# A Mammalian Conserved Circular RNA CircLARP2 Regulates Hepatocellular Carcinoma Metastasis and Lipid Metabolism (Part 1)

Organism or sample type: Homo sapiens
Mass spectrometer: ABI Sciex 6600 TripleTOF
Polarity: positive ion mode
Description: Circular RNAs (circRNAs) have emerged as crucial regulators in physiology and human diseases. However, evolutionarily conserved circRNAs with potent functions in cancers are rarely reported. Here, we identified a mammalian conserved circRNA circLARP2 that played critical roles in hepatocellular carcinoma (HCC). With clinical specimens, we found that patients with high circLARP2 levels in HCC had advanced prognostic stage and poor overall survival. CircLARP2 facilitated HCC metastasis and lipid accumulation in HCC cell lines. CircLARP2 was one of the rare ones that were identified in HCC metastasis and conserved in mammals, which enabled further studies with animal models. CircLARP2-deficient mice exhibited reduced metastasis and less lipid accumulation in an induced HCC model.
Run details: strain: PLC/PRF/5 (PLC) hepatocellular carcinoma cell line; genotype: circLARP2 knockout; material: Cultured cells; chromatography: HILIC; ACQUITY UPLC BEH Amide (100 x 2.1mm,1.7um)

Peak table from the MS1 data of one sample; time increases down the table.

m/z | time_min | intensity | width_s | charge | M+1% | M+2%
308.932 | 5.51 | 5.7e3 | 5 | - | - | -
414.952 | 5.51 | 5.5e3 | 6 | - | - | -
317.993 | 5.51 | 5.3e3 | 3 | - | - | -
750.896 | 5.51 | 5.1e3 | 4 | - | - | -
554.940 | 5.51 | 4.2e3 | 7 | - | - | -
668.891 | 5.51 | 3.6e3 | 5 | - | - | -
472.935 | 5.51 | 3.0e3 | 5 | - | - | -
123.054 | 5.51 | 2.9e3 | 6 | - | - | -
262.981 | 5.51 | 2.6e3 | 9 | - | - | -
300.944 | 5.51 | 2.4e3 | 3 | - | - | -
587.959 | 5.51 | 2.4e3 | 5 | - | - | -
697.915 | 5.51 | 2.4e3 | 4 | - | - | -
144.926 | 5.52 | 5.8e3 | 5 | - | - | -
602.080 | 5.53 | 2.0e4 | 2 | - | - | -
485.988 | 5.53 | 1.4e4 | 2 | - | - | -
216.021 | 5.53 | 1.4e4 | 4 | - | - | -
343.023 | 5.53 | 1.2e4 | 3 | - | - | -
313.998 | 5.53 | 1.1e4 | 3 | - | - | -
655.066 | 5.53 | 9.0e3 | 3 | - | - | -
286.988 | 5.53 | 5.0e3 | 4 | - | - | -
420.985 | 5.53 | 4.6e3 | 3 | - | - | -
170.115 | 5.53 | 4.2e3 | 7 | - | - | -
256.013 | 5.55 | 1.8e4 | 3 | - | - | -
631.109 | 5.55 | 1.6e4 | 4 | - | - | -
520.083 | 5.55 | 1.5e4 | 4 | - | - | -
149.992 | 5.55 | 1.0e4 | 7 | - | - | -
882.197 | 5.55 | 6.8e3 | 3 | - | - | -
450.009 | 5.55 | 6.5e3 | 3 | - | - | -
367.042 | 5.55 | 4.9e3 | 6 | - | - | -
170.118 | 5.55 | 4.2e3 | 7 | - | - | -
766.095 | 5.55 | 4.2e3 | 4 | - | - | -
391.004 | 5.55 | 4.1e3 | 5 | - | - | -
174.011 | 5.55 | 4.1e3 | 5 | - | - | -
565.079 | 5.55 | 2.8e3 | 3 | - | - | -
800.191 | 5.56 | 2.2e4 | 2 | 1 | 25 | -
479.035 | 5.56 | 1.6e4 | 4 | - | - | -
684.100 | 5.56 | 1.0e4 | 5 | 1 | 24 | -
771.164 | 5.56 | 1.0e4 | 3 | - | - | -
742.142 | 5.56 | 9.8e3 | 3 | - | - | -
795.126 | 5.56 | 9.5e3 | 3 | 1 | 25 | -
389.989 | 5.56 | 5.5e3 | 4 | - | - | -
483.077 | 5.56 | 5.4e3 | 4 | - | - | -
747.151 | 5.56 | 5.2e3 | 3 | - | - | -
590.063 | 5.56 | 5.1e3 | 3 | - | - | -
906.156 | 5.56 | 5.0e3 | 3 | - | - | -
501.017 | 5.56 | 4.8e3 | 3 | - | - | -
589.099 | 5.56 | 4.2e3 | 7 | - | - | -
853.170 | 5.56 | 4.1e3 | 3 | - | - | -
97.028 | 5.56 | 4.0e3 | 4 | - | - | -
213.017 | 5.56 | 4.0e3 | 4 | - | - | -
613.059 | 5.56 | 3.0e3 | 3 | - | - | -
239.981 | 5.56 | 2.5e3 | 4 | - | - | -
507.097 | 5.57 | 1.7e4 | 3 | - | - | -
368.008 | 5.57 | 1.5e4 | 4 | - | - | -
618.124 | 5.57 | 9.5e3 | 5 | 1 | 13 | -
351.066 | 5.57 | 8.4e3 | 3 | - | - | -
842.212 | 5.57 | 7.0e3 | 3 | - | - | -
702.156 | 5.57 | 6.0e3 | 4 | 1 | 31 | -
478.066 | 5.57 | 5.3e3 | 5 | - | - | -
541.099 | 5.57 | 5.2e3 | 4 | - | - | -
636.124 | 5.57 | 4.7e3 | 4 | - | - | -
301.013 | 5.57 | 2.9e3 | 4 | - | - | -
729.153 | 5.57 | 2.8e3 | 4 | - | - | -
662.176 | 5.59 | 2.1e4 | 3 | - | - | -
746.216 | 5.59 | 1.9e4 | 3 | - | - | -
704.197 | 5.59 | 1.7e4 | 3 | - | - | -
399.100 | 5.59 | 1.5e4 | 4 | - | - | -
591.128 | 5.59 | 7.1e3 | 6 | 1 | 22 | -
762.196 | 5.59 | 6.2e3 | 3 | - | - | -
615.088 | 5.59 | 4.7e3 | 5 | - | - | -
388.046 | 5.59 | 4.4e3 | 4 | - | - | -
521.054 | 5.59 | 3.5e3 | 3 | - | - | -
726.114 | 5.59 | 3.2e3 | 6 | - | - | -
617.623 | 5.59 | 3.1e3 | 3 | - | - | -
768.141 | 5.59 | 2.5e3 | 4 | - | - | -
638.630 | 5.59 | 2.4e3 | 2 | - | - | -
420.078 | 5.60 | 8.3e3 | 5 | - | - | -
376.116 | 5.60 | 6.2e3 | 4 | - | - | -
675.170 | 5.60 | 4.1e3 | 4 | - | - | -
633.151 | 5.60 | 3.9e3 | 5 | 1 | 37 | -
744.175 | 5.60 | 3.5e3 | 4 | - | - | -
466.160 | 5.60 | 3.5e3 | 4 | - | - | -
642.134 | 5.60 | 3.4e3 | 4 | - | - | -
604.128 | 5.60 | 3.0e3 | 3 | - | - | -
295.103 | 5.60 | 3.0e3 | 3 | - | - | -
716.128 | 5.60 | 2.7e3 | 4 | - | - | -
766.255 | 5.60 | 2.6e3 | 3 | - | - | -
941.289 | 5.61 | 1.8e4 | 3 | 1 | 36 | -
192.013 | 5.61 | 1.8e4 | 6 | - | - | -
309.050 | 5.61 | 1.5e4 | 6 | 1 | 11 | -
289.097 | 5.61 | 1.2e4 | 5 | - | - | -
323.083 | 5.61 | 9.4e3 | 5 | - | - | -
152.020 | 5.61 | 9.4e3 | 8 | - | - | -
957.265 | 5.61 | 8.7e3 | 3 | 1 | 41 | -
546.079 | 5.61 | 6.7e3 | 4 | 1 | 18 | -
613.207 | 5.61 | 6.4e3 | 4 | - | - | -
531.109 | 5.61 | 6.2e3 | 5 | 1 | 26 | -
393.030 | 5.61 | 5.8e3 | 7 | - | - | -
522.120 | 5.61 | 4.9e3 | 5 | - | - | -
569.248 | 5.61 | 4.9e3 | 4 | - | - | -
480.103 | 5.61 | 4.6e3 | 6 | - | - | -
115.049 | 5.61 | 4.1e3 | 6 | - | - | -
806.212 | 5.61 | 4.1e3 | 3 | - | - | -
1094.340 | 5.61 | 3.7e3 | 3 | - | - | -
657.109 | 5.61 | 3.1e3 | 3 | - | - | -
114.065 | 5.62 | 1.8e4 | 5 | - | - | -
351.072 | 5.62 | 1.1e4 | 4 | - | - | -
131.673 | 5.62 | 7.6e3 | 6 | - | - | -
152.022 | 5.62 | 6.9e3 | 6 | - | - | -
504.063 | 5.62 | 5.7e3 | 6 | - | - | -
462.096 | 5.62 | 5.2e3 | 5 | - | - | -
564.143 | 5.62 | 5.2e3 | 5 | - | - | -
504.124 | 5.62 | 4.5e3 | 4 | - | - | -
667.136 | 5.62 | 4.5e3 | 3 | - | - | -
591.226 | 5.62 | 4.4e3 | 5 | - | - | -
573.128 | 5.62 | 3.9e3 | 3 | - | - | -
135.632 | 5.62 | 2.6e3 | 5 | - | - | -
369.070 | 5.63 | 1.3e4 | 6 | - | - | -
411.091 | 5.63 | 7.2e3 | 5 | - | - | -
393.035 | 5.63 | 6.6e3 | 5 | - | - | -
198.021 | 5.63 | 5.8e3 | 5 | - | - | -
514.087 | 5.63 | 4.0e3 | 5 | - | - | -
172.030 | 5.63 | 3.9e3 | 6 | - | - | -
700.312 | 5.63 | 3.4e3 | 5 | 1 | 45 | -
435.051 | 5.63 | 3.1e3 | 4 | - | - | -
586.060 | 5.63 | 3.0e3 | 5 | - | - | -
416.195 | 5.64 | 1.8e4 | 4 | 1 | 20 | -
158.029 | 5.64 | 7.7e3 | 6 | - | - | -
547.261 | 5.64 | 5.4e3 | 4 | - | - | -
462.036 | 5.64 | 4.3e3 | 5 | - | - | -
158.119 | 5.64 | 4.1e3 | 6 | - | - | -
678.334 | 5.64 | 3.3e3 | 4 | - | - | -
216.019 | 5.64 | 3.1e3 | 4 | - | - | -
241.151 | 5.64 | 2.8e3 | 7 | - | - | -
258.043 | 5.65 | 8.7e3 | 5 | - | - | -
282.002 | 5.65 | 3.6e3 | 5 | - | - | -
280.026 | 5.65 | 2.3e3 | 5 | - | - | -
321.985 | 5.67 | 8.3e3 | 3 | - | - | -
351.009 | 5.67 | 7.2e3 | 5 | - | - | -
490.194 | 5.67 | 4.4e3 | 3 | - | - | -
340.044 | 5.67 | 4.2e3 | 5 | - | - | -
279.974 | 5.67 | 4.2e3 | 4 | - | - | -
433.011 | 5.67 | 3.8e3 | 6 | - | - | -
364.005 | 5.67 | 2.9e3 | 3 | - | - | -
468.124 | 5.67 | 2.7e3 | 4 | - | - | -
104.991 | 5.68 | 1.8e4 | 5 | - | - | -
120.101 | 5.68 | 6.3e3 | 15 | - | - | -
226.986 | 5.68 | 4.0e3 | 5 | - | - | -
315.077 | 5.68 | 3.1e3 | 4 | - | - | -
202.968 | 5.68 | 2.9e3 | 3 | - | - | -
144.983 | 5.68 | 2.6e3 | 3 | - | - | -
125.020 | 5.69 | 1.6e4 | 5 | - | - | -
317.080 | 5.69 | 9.0e3 | 5 | 1 | 13 | -
275.059 | 5.69 | 6.6e3 | 3 | - | - | -
328.036 | 5.69 | 5.7e3 | 3 | - | - | -
140.042 | 5.69 | 4.9e3 | 7 | - | - | -
357.060 | 5.69 | 4.5e3 | 2 | - | - | -
470.129 | 5.69 | 2.3e3 | 3 | - | - | -
323.217 | 5.70 | 1.8e4 | 3 | - | - | -
334.187 | 5.70 | 3.9e3 | 5 | - | - | -
141.984 | 5.70 | 3.7e3 | 5 | - | - | -
246.029 | 5.70 | 3.6e3 | 4 | - | - | -
122.031 | 5.70 | 3.2e3 | 5 | - | - | -
101.034 | 5.70 | 2.7e3 | 5 | - | - | -
255.096 | 5.70 | 2.6e3 | 6 | - | - | -
409.048 | 5.70 | 2.5e3 | 6 | - | - | -
103.038 | 5.71 | 1.6e4 | 5 | - | - | -
345.196 | 5.71 | 1.2e4 | 5 | - | - | -
247.139 | 5.71 | 9.9e3 | 6 | 1 | 10 | -
203.138 | 5.71 | 9.4e3 | 5 | - | - | -
387.070 | 5.71 | 9.2e3 | 7 | - | - | -
468.089 | 5.71 | 9.2e3 | 7 | - | - | -
552.070 | 5.71 | 5.7e3 | 5 | 1 | 34 | -
303.063 | 5.71 | 5.4e3 | 4 | - | - | -
411.033 | 5.71 | 5.0e3 | 4 | - | - | -
140.993 | 5.71 | 4.0e3 | 5 | - | - | -
486.237 | 5.71 | 3.2e3 | 5 | - | - | -
266.116 | 5.71 | 2.6e3 | 15 | - | - | -
585.140 | 5.71 | 2.5e3 | 3 | - | - | -
263.074 | 5.72 | 1.9e4 | 5 | - | - | -
200.067 | 5.72 | 1.5e4 | 7 | 1 | 8 | -
161.614 | 5.72 | 1.0e4 | 5 | - | - | -
528.107 | 5.72 | 6.4e3 | 7 | - | - | -
810.189 | 5.72 | 4.7e3 | 5 | - | - | -
622.594 | 5.72 | 2.9e3 | 3 | - | - | -
279.045 | 5.72 | 2.9e3 | 5 | - | - | -
325.133 | 5.73 | 1.1e4 | 5 | 1 | 21 | -
466.169 | 5.73 | 9.6e3 | 6 | - | - | -
669.147 | 5.73 | 6.9e3 | 5 | 1 | 27 | -
458.120 | 5.73 | 4.1e3 | 8 | - | - | -
710.645 | 5.73 | 4.0e3 | 5 | - | - | -
693.108 | 5.73 | 3.7e3 | 7 | - | - | -
599.153 | 5.73 | 3.5e3 | 5 | - | - | -
211.107 | 5.73 | 2.7e3 | 8 | - | - | -
500.267 | 5.73 | 2.5e3 | 3 | - | - | -
763.630 | 5.73 | 2.4e3 | 5 | 2 | 63 | -
341.108 | 5.73 | 2.3e3 | 5 | - | - | -
180.002 | 5.74 | 1.3e4 | 13 | 1 | 5 | -
170.116 | 5.74 | 1.0e4 | 5 | - | - | -
84.044 | 5.74 | 9.9e3 | 9 | - | - | -
